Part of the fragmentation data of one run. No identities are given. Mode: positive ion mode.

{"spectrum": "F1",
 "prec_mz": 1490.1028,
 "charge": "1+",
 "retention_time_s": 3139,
 "peak_list": [[758.636, 100], [732.628, 93], [759.610, 90], [733.587, 78], [773.597, 15], [772.578, 13], [746.622, 13], [747.621, 12], [1432.065, 10], [942.646, 6], [941.581, 5], [916.652, 5], [915.671, 5], [844.775, 1], [818.669, 1], [727.558, 1], [1431.153, 1], [817.703, 1], [1125.148, 1]]}

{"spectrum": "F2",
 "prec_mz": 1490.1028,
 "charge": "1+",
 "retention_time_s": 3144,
 "peak_list": [[758.628, 100], [732.620, 88], [772.660, 15], [746.649, 13], [941.675, 6], [1431.081, 5], [915.662, 5], [759.376, 2], [843.685, 1]]}

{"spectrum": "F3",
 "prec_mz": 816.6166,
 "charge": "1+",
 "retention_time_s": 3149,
 "peak_list": [[631.613, 100], [757.528, 41], [758.595, 32], [718.524, 24], [183.956, 18], [629.595, 17], [630.649, 15], [799.595, 8], [633.491, 7], [798.506, 6], [756.769, 4], [675.844, 3], [605.678, 2], [675.187, 2], [754.916, 1], [711.630, 1], [693.635, 1]]}

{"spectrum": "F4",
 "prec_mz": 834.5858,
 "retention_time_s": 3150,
 "peak_list": [[183.952, 100], [649.535, 25], [184.940, 23], [747.462, 8], [185.961, 8], [627.590, 6], [207.874, 5], [736.595, 2], [816.732, 1], [775.607, 1], [309.275, 1], [551.426, 1], [523.459, 1]]}

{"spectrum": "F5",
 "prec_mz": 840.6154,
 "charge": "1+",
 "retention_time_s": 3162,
 "peak_list": [[655.675, 100], [782.665, 97], [654.665, 14], [653.621, 10], [629.738, 8], [641.781, 4], [781.640, 3], [699.717, 3], [822.787, 2], [780.622, 2], [401.437, 1], [743.070, 1], [805.730, 1]]}

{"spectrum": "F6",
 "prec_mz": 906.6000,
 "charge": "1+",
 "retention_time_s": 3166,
 "peak_list": [[846.552, 100], [526.317, 50], [847.539, 33], [478.443, 21], [650.318, 18], [889.713, 16], [888.741, 16], [308.074, 12], [590.327, 11], [527.353, 11], [651.442, 9], [479.384, 7], [845.747, 6], [711.631, 6], [629.727, 5], [429.152, 4], [602.331, 4], [622.379, 3], [599.448, 3], [751.578, 3], [528.437, 3], [605.477, 3], [808.742, 3], [724.424, 3], [687.136, 3], [430.179, 3], [765.587, 3], [775.387, 2]]}

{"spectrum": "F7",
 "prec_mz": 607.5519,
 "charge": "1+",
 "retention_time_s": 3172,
 "peak_list": [[266.293, 100], [265.273, 99], [267.294, 51], [268.298, 34], [322.345, 26], [532.640, 25], [247.261, 21], [321.360, 21], [248.267, 16], [249.276, 11], [533.637, 10], [151.116, 10], [135.074, 10], [250.301, 9], [137.086, 8], [323.345, 7], [149.084, 7], [165.143, 7], [163.104, 6], [136.084, 6], [550.570, 6], [153.084, 4], [150.189, 4], [166.176, 4]]}

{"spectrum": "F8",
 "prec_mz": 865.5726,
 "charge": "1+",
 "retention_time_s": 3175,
 "peak_list": [[606.624, 100], [808.690, 81], [655.619, 69], [184.076, 55], [848.775, 53], [681.720, 39], [605.755, 30], [807.628, 25], [683.547, 23], [806.918, 22], [583.509, 17], [830.840, 17], [581.427, 15], [725.193, 13], [582.345, 13], [784.783, 12], [478.559, 11], [680.630, 10], [653.762, 8], [667.347, 8], [849.731, 7], [600.579, 6], [610.531, 6], [831.645, 6], [770.451, 6], [768.714, 5], [789.732, 5], [638.773, 5]]}

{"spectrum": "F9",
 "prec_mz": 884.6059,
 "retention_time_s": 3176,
 "peak_list": [[824.532, 100], [502.345, 37], [628.315, 31], [825.582, 25], [183.999, 14], [866.641, 10], [504.490, 9], [478.437, 9], [604.466, 8], [503.407, 8], [310.085, 7], [690.643, 7], [867.645, 7], [479.475, 6], [627.569, 6], [605.646, 6], [685.678, 5], [758.661, 5], [848.765, 4], [629.342, 4], [580.383, 4], [476.421, 4], [602.264, 3], [624.487, 3], [756.449, 3], [630.493, 3], [698.674, 3], [826.590, 2]]}

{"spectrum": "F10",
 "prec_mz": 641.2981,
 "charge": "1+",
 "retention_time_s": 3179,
 "peak_list": [[624.226, 100], [267.275, 73], [340.066, 35], [249.303, 5], [622.318, 3], [266.109, 2], [153.116, 1]]}

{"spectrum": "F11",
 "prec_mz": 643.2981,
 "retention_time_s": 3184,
 "peak_list": [[626.264, 100], [267.238, 48], [269.267, 22], [342.054, 19], [268.316, 14], [625.108, 11], [340.100, 8], [341.035, 7], [623.976, 5], [359.348, 2], [626.900, 2], [250.272, 2], [251.266, 2], [153.187, 1], [165.080, 1]]}

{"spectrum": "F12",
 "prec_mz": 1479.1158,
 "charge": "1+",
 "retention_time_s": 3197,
 "peak_list": [[759.606, 100], [721.588, 79], [760.695, 57], [720.560, 55], [722.660, 51], [758.594, 48], [1421.041, 15], [774.628, 15], [773.726, 13], [735.621, 12], [734.636, 9], [772.659, 7], [943.658, 6], [942.719, 5], [736.656, 4], [844.801, 4], [905.714, 4], [904.632, 3], [903.700, 3], [941.732, 3], [747.729, 2], [845.789, 2], [806.898, 2], [733.646, 2], [843.767, 2], [790.612, 1], [883.588, 1], [886.755, 1]]}

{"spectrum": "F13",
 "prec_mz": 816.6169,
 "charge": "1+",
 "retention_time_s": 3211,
 "peak_list": [[605.655, 100], [631.631, 96], [758.645, 31], [757.606, 30], [718.583, 22], [630.656, 18], [184.003, 14], [675.573, 11], [629.648, 9], [798.678, 6], [617.735, 5], [756.696, 5], [799.768, 4], [760.632, 3], [633.654, 2], [632.435, 2], [462.520, 2], [773.708, 1], [651.171, 1], [502.310, 1]]}

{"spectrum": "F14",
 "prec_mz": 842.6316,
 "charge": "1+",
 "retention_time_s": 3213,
 "peak_list": [[657.594, 100], [784.588, 57], [183.911, 51], [783.536, 24], [656.612, 17], [824.616, 12], [655.581, 11], [782.573, 10], [631.697, 5], [659.547, 4], [560.292, 3], [701.484, 3], [464.339, 3], [744.619, 3], [342.338, 3], [643.709, 2], [599.688, 2], [184.842, 2], [502.267, 2], [559.214, 2], [341.323, 2], [688.550, 2], [586.343, 1], [504.307, 1], [700.846, 1], [702.822, 1], [503.261, 1], [658.367, 1]]}

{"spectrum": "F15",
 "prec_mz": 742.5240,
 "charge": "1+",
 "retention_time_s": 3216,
 "peak_list": [[184.073, 100], [601.507, 45], [314.276, 20], [313.273, 15], [315.279, 10], [146.981, 10], [559.467, 6], [537.486, 6], [600.504, 5], [95.085, 4], [203.179, 4], [599.502, 4], [119.085, 3], [204.182, 3], [683.459, 3], [109.101, 3], [91.054, 2], [124.999, 2], [239.236, 2], [133.101, 2], [240.240, 2], [331.281, 2], [96.088, 2], [105.069, 2], [155.010, 2], [93.069, 2], [185.076, 2], [330.278, 2]]}

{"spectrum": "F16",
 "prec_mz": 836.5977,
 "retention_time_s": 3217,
 "peak_list": [[651.614, 100], [184.008, 56], [185.016, 15], [186.006, 5], [749.669, 4], [754.705, 2], [629.756, 2], [208.000, 2], [738.715, 1], [652.535, 1], [653.524, 1]]}

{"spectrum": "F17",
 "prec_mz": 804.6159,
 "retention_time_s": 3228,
 "peak_list": [[184.073, 100], [621.482, 58], [605.548, 36], [745.475, 29], [146.981, 14], [599.499, 8], [649.518, 3], [744.504, 3], [185.076, 2], [102.054, 2], [313.272, 2], [489.235, 2], [265.252, 1], [369.157, 1], [125.000, 1], [339.289, 1]]}

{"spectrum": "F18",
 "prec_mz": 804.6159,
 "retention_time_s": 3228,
 "peak_list": [[605.616, 100], [746.616, 99], [745.564, 77], [621.512, 13], [744.703, 10], [183.982, 8], [649.564, 6], [619.583, 3], [604.774, 3], [786.819, 2], [663.537, 2], [761.499, 2], [747.508, 1], [603.685, 1]]}

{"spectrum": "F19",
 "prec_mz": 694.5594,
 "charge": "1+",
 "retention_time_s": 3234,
 "peak_list": [[184.073, 100], [185.076, 26], [186.077, 11], [124.999, 2]]}

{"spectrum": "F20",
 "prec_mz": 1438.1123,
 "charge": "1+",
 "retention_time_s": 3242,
 "peak_list": [[692.653, 100], [746.647, 78], [760.678, 17], [929.660, 12], [706.670, 10], [747.616, 7], [691.818, 7], [1379.119, 6], [690.636, 4], [875.703, 3], [748.734, 1], [831.695, 1], [761.725, 1], [870.649, 1]]}

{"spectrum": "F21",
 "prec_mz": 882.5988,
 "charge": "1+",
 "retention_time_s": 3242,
 "peak_list": [[184.073, 100], [227.200, 42], [311.293, 33], [312.296, 31], [228.203, 24], [255.232, 16], [283.261, 15], [795.489, 15], [284.266, 11], [256.235, 11], [313.300, 10], [511.215, 8], [124.999, 8], [502.327, 7], [308.003, 6], [478.326, 6], [504.337, 6], [465.237, 6], [146.982, 6], [229.206, 5], [704.053, 4], [296.183, 4], [637.077, 4], [368.309, 4], [327.167, 4], [677.535, 4], [292.701, 4], [368.778, 3]]}

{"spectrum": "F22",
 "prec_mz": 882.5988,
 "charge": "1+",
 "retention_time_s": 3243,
 "peak_list": [[822.702, 100], [795.618, 98], [823.590, 59], [864.703, 44], [502.415, 44], [311.351, 42], [312.310, 38], [227.183, 35], [626.415, 28], [796.662, 24], [699.658, 20], [683.655, 18], [504.453, 13], [313.380, 12], [283.243, 12], [600.403, 11], [824.573, 11], [602.427, 11], [494.395, 11], [847.483, 10], [781.648, 9], [184.099, 9], [478.304, 9], [697.650, 9], [445.227, 8], [505.458, 8], [503.496, 8], [782.713, 6]]}

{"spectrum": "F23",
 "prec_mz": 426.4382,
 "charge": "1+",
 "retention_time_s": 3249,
 "peak_list": [[408.426, 100], [409.453, 67], [366.324, 26], [198.254, 17], [259.283, 9], [390.381, 8], [297.341, 8], [286.329, 7], [370.420, 7], [369.033, 6], [282.266, 6], [417.841, 6], [391.429, 5], [354.417, 5], [244.134, 5], [383.456, 4], [285.356, 4], [410.423, 4], [310.226, 4]]}

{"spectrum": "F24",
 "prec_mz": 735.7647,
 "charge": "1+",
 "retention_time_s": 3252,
 "peak_list": [[369.390, 100], [368.387, 100], [387.288, 29], [184.073, 26], [361.273, 18], [376.260, 6], [185.076, 5], [350.244, 4], [119.085, 4], [203.178, 4], [95.085, 4], [186.077, 4], [133.100, 4], [252.268, 3], [278.283, 3], [91.054, 3], [121.101, 3], [93.069, 3], [131.085, 2], [107.085, 2], [105.069, 2], [129.054, 2], [109.101, 2], [147.116, 2], [117.069, 2], [373.273, 2], [145.101, 2], [269.224, 1]]}

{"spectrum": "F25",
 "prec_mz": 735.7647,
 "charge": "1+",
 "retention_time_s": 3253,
 "peak_list": [[369.417, 100], [376.293, 29], [350.307, 15], [387.315, 8], [718.611, 7], [361.332, 7], [378.388, 2], [184.028, 1], [364.354, 1], [370.336, 1]]}

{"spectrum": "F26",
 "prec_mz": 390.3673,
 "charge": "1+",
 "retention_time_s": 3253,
 "peak_list": [[390.369, 100], [292.299, 41], [330.958, 4], [109.101, 1], [154.124, 1], [225.767, 1], [178.067, 1], [341.339, 1], [190.980, 1], [119.009, 1], [283.121, 1], [119.846, 1], [143.164, 1]]}

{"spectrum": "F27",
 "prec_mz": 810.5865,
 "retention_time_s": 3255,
 "peak_list": [[184.019, 100], [184.984, 17], [750.600, 12], [751.687, 6], [186.052, 2], [749.616, 2], [626.573, 2], [528.387, 2], [627.580, 2], [625.704, 2], [723.604, 1], [207.914, 1], [603.563, 1], [525.387, 1]]}

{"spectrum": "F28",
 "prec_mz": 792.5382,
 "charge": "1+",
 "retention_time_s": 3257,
 "peak_list": [[651.601, 100], [184.008, 19], [607.626, 13], [606.660, 5], [605.632, 2], [184.998, 1]]}

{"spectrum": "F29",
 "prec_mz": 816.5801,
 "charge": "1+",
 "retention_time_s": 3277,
 "peak_list": [[631.604, 100], [757.523, 99], [183.958, 85], [756.547, 35], [675.555, 17], [605.575, 14], [550.342, 12], [718.513, 9], [773.506, 5], [630.678, 3], [506.483, 3], [755.576, 3], [633.540, 2], [629.549, 2], [799.662, 2], [758.423, 2], [617.659, 2], [798.689, 2], [464.480, 2], [632.598, 1], [772.541, 1], [693.503, 1]]}

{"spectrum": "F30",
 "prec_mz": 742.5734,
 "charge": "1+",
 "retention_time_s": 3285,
 "peak_list": [[601.550, 100], [184.000, 43], [682.555, 22], [683.517, 9], [681.652, 3], [502.352, 3], [602.183, 2]]}

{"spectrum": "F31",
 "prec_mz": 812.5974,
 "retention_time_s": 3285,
 "peak_list": [[183.994, 100], [627.581, 79], [184.979, 23], [725.537, 9], [605.610, 9], [689.436, 9], [207.931, 8], [185.956, 6], [714.590, 6], [753.576, 6], [393.171, 3], [529.284, 2], [341.350, 2], [523.447, 1], [628.656, 1], [671.632, 1], [528.434, 1]]}

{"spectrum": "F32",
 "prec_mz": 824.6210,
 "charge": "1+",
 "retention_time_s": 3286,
 "peak_list": [[183.985, 100], [639.579, 86], [625.666, 44], [766.777, 27], [742.724, 26], [185.024, 18], [765.659, 12], [185.968, 9], [806.706, 9], [723.762, 7], [641.600, 6], [683.752, 5], [764.951, 4], [726.719, 4], [756.563, 4], [528.378, 3], [198.143, 3], [700.698, 3], [221.988, 3], [742.035, 3], [712.890, 2], [683.086, 2], [670.917, 2], [511.539, 2], [462.490, 2], [807.601, 2], [617.699, 2], [737.086, 2]]}

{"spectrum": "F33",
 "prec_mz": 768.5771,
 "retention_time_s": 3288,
 "peak_list": [[184.023, 100], [709.586, 20], [184.999, 20], [708.615, 7], [527.418, 6], [185.996, 6], [528.427, 4], [627.612, 4], [585.569, 3], [526.515, 3], [481.509, 2], [670.637, 2], [482.456, 1], [480.437, 1]]}

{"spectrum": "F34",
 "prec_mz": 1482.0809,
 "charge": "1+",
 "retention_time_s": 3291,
 "peak_list": [[766.611, 100], [747.620, 88], [716.593, 79], [735.635, 74], [746.634, 65], [734.661, 48], [736.591, 47], [748.670, 47], [749.696, 17], [740.649, 15], [764.539, 15], [745.575, 14], [780.617, 14], [1423.150, 12], [730.615, 11], [761.706, 11], [949.741, 9], [931.555, 9], [690.754, 9], [760.624, 7], [899.743, 7], [792.612, 6], [918.681, 6], [930.570, 6], [917.747, 6], [750.721, 5], [705.558, 5], [763.744, 5]]}

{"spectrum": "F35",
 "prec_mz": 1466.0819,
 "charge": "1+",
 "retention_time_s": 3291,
 "peak_list": [[734.615, 100], [732.620, 83], [918.677, 65], [917.682, 54], [735.642, 42], [731.615, 37], [748.702, 21], [746.654, 16], [747.646, 15], [718.633, 14], [719.614, 13], [720.689, 9], [1407.049, 9], [745.663, 6], [749.690, 5], [915.838, 5], [733.571, 5], [761.699, 3], [762.742, 3], [760.717, 3], [792.710, 3], [721.688, 3], [819.777, 2], [930.798, 2], [916.794, 2], [915.039, 2], [773.670, 2], [774.727, 1]]}

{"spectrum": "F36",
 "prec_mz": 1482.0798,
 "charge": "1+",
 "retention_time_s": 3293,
 "peak_list": [[718.606, 100], [766.616, 67], [742.643, 38], [780.625, 14], [732.668, 10], [1425.088, 9], [949.661, 6], [756.751, 6], [901.726, 5], [1117.147, 4], [792.700, 4], [716.643, 4], [692.645, 4], [768.758, 3], [767.799, 3], [1125.579, 3], [717.694, 3], [925.729, 2], [719.302, 1], [735.689, 1], [740.607, 1], [1117.846, 1], [736.621, 1], [748.799, 1], [741.757, 1], [762.772, 1]]}

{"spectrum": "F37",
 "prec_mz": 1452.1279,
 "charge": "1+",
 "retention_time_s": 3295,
 "peak_list": [[718.664, 100], [734.610, 69], [748.655, 15], [732.685, 12], [917.700, 9], [735.614, 8], [717.826, 7], [719.612, 6], [1393.103, 5], [901.709, 4], [716.648, 3], [749.629, 1], [803.717, 1], [819.689, 1], [916.952, 1]]}

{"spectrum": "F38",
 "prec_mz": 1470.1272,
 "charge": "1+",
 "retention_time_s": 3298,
 "peak_list": [[735.658, 100], [734.694, 60], [736.625, 52], [749.636, 16], [748.682, 9], [750.623, 8], [918.718, 7], [1411.052, 6], [919.669, 4], [917.748, 3], [820.750, 1]]}

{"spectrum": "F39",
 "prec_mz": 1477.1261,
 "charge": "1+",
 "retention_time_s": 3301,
 "peak_list": [[744.607, 100], [734.619, 67], [718.612, 41], [743.651, 31], [760.585, 30], [735.626, 27], [742.644, 19], [736.623, 15], [748.621, 12], [758.648, 12], [1418.996, 10], [917.626, 9], [774.682, 6], [732.659, 5], [757.671, 5], [943.666, 4], [927.665, 4], [749.613, 4], [918.651, 3], [745.310, 2], [756.630, 2], [750.602, 2], [901.709, 2], [926.726, 2], [919.659, 2], [761.710, 1]]}

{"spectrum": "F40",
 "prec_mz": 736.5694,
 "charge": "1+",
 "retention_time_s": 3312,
 "peak_list": [[184.073, 100], [185.076, 26], [186.077, 10], [124.999, 3]]}

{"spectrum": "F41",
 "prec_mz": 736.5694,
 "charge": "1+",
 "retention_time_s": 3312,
 "peak_list": [[184.025, 100], [185.038, 28], [186.042, 13], [378.434, 2], [498.412, 1]]}

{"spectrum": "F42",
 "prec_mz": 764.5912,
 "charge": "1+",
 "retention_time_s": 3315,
 "peak_list": [[184.073, 100], [185.076, 43], [186.077, 42], [187.080, 10], [124.999, 3], [188.081, 1], [127.004, 1]]}

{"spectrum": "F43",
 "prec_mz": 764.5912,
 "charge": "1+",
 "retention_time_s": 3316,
 "peak_list": [[183.988, 100], [185.990, 54], [184.987, 51], [186.986, 15], [705.523, 8], [188.068, 2], [498.505, 2], [499.523, 1]]}

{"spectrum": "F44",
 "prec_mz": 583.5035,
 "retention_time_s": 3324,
 "peak_list": [[279.202, 100], [565.531, 34], [269.183, 19], [285.164, 15], [491.487, 14], [203.180, 10], [509.501, 9], [277.180, 7], [287.193, 7], [271.221, 6], [201.153, 6], [425.406, 5], [267.190, 5], [547.572, 5], [261.168, 5], [134.974, 4], [305.309, 4], [171.024, 4], [185.123, 4], [130.981, 4], [187.131, 4], [175.129, 3], [259.258, 3], [243.118, 3], [297.282, 3], [149.123, 3], [215.073, 3], [281.276, 3]]}

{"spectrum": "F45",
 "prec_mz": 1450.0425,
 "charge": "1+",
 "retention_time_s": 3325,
 "peak_list": [[725.605, 100], [724.618, 61], [726.661, 56], [364.292, 33], [948.904, 24], [947.834, 18], [365.274, 16], [361.259, 11], [584.585, 10], [723.964, 8], [583.558, 7], [362.345, 6], [707.612, 6], [946.844, 5], [585.595, 4], [366.294, 3], [363.379, 3], [708.679, 3], [485.448, 3], [760.794, 2], [706.617, 2], [484.370, 2], [690.739, 2], [704.536, 1]]}

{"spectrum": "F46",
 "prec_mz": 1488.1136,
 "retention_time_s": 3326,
 "peak_list": [[744.754, 100], [728.732, 67], [782.739, 50], [669.658, 43], [770.799, 15], [599.655, 13], [1470.323, 12], [1204.923, 11], [927.929, 11], [1426.946, 10], [745.609, 9], [742.729, 9], [577.682, 8], [903.661, 7], [723.654, 7], [720.763, 6], [732.658, 6], [884.945, 6], [910.729, 6], [746.914, 5], [730.969, 5], [726.748, 5], [758.368, 5], [911.677, 4], [683.826, 4], [764.522, 4], [1160.646, 3], [1108.976, 3]]}

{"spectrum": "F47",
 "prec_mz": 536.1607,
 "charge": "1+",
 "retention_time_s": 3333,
 "peak_list": [[281.050, 100], [299.060, 48], [415.035, 47], [149.044, 35], [147.065, 22], [341.017, 16], [326.964, 15], [221.084, 13], [344.975, 10], [223.063, 10], [359.027, 8], [239.094, 3], [503.105, 3], [355.068, 2], [167.055, 2], [225.042, 2], [207.032, 2], [297.081, 1]]}

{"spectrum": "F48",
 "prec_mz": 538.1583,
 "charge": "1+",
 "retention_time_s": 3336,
 "peak_list": [[283.047, 100], [281.050, 85], [417.033, 62], [149.044, 61], [301.058, 44], [299.060, 39], [282.050, 38], [147.065, 37], [328.962, 22], [343.014, 20], [300.061, 19], [151.041, 17], [346.973, 16], [221.084, 14], [223.066, 12], [416.036, 11], [361.025, 10], [415.034, 9], [149.062, 9], [150.043, 9], [326.963, 9], [341.016, 8], [344.975, 7], [327.965, 7], [225.057, 6], [342.017, 6], [167.055, 5], [345.975, 4]]}

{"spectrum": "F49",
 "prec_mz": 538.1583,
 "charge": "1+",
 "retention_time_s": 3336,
 "peak_list": [[521.238, 100], [505.197, 45], [283.079, 14], [281.080, 11], [520.612, 11], [282.083, 6], [504.376, 4], [298.983, 2], [301.068, 2], [519.492, 1], [300.105, 1]]}

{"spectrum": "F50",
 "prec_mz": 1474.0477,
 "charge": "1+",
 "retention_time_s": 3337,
 "peak_list": [[750.568, 100], [724.434, 75], [364.312, 29], [972.693, 26], [782.640, 12], [387.366, 12], [609.570, 12], [390.307, 10], [730.558, 8], [749.956, 7], [744.715, 7], [573.648, 6], [971.333, 5], [768.728, 5], [770.694, 5], [946.896, 4], [591.607, 4], [1456.120, 4], [945.772, 4], [732.664, 4], [706.770, 3], [751.205, 3], [360.782, 3], [1333.091, 3], [725.198, 2], [762.571, 2], [484.404, 2], [925.588, 2]]}

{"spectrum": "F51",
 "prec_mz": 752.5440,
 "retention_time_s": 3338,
 "peak_list": [[365.321, 100], [364.329, 77], [734.663, 57], [366.316, 54], [388.348, 50], [391.332, 47], [389.338, 34], [390.310, 27], [387.354, 26], [392.341, 26], [693.614, 16], [362.425, 10], [361.323, 8], [363.445, 6], [611.655, 5], [267.316, 4], [266.288, 4], [572.688, 2], [733.773, 2], [590.638, 2]]}

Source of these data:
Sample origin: Homo sapiens
Mass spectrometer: LTQ Orbitrap Velos
Study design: Human Calu-3 2B4 lung cells were mock-treated or infected with MERS-CoV variants (icMERS, RFP-reporter, and deletion mutants delta16, delta35, delta4b) and sampled over a time course. Lipid extracts were analysed to study the host lipidome response to infection.
Sample: method: lipidomics, positive mode; treatment: MERS-CoV delta35 mutant infection; material: Calu-3 2B4 cells; time: 0 hours
Project: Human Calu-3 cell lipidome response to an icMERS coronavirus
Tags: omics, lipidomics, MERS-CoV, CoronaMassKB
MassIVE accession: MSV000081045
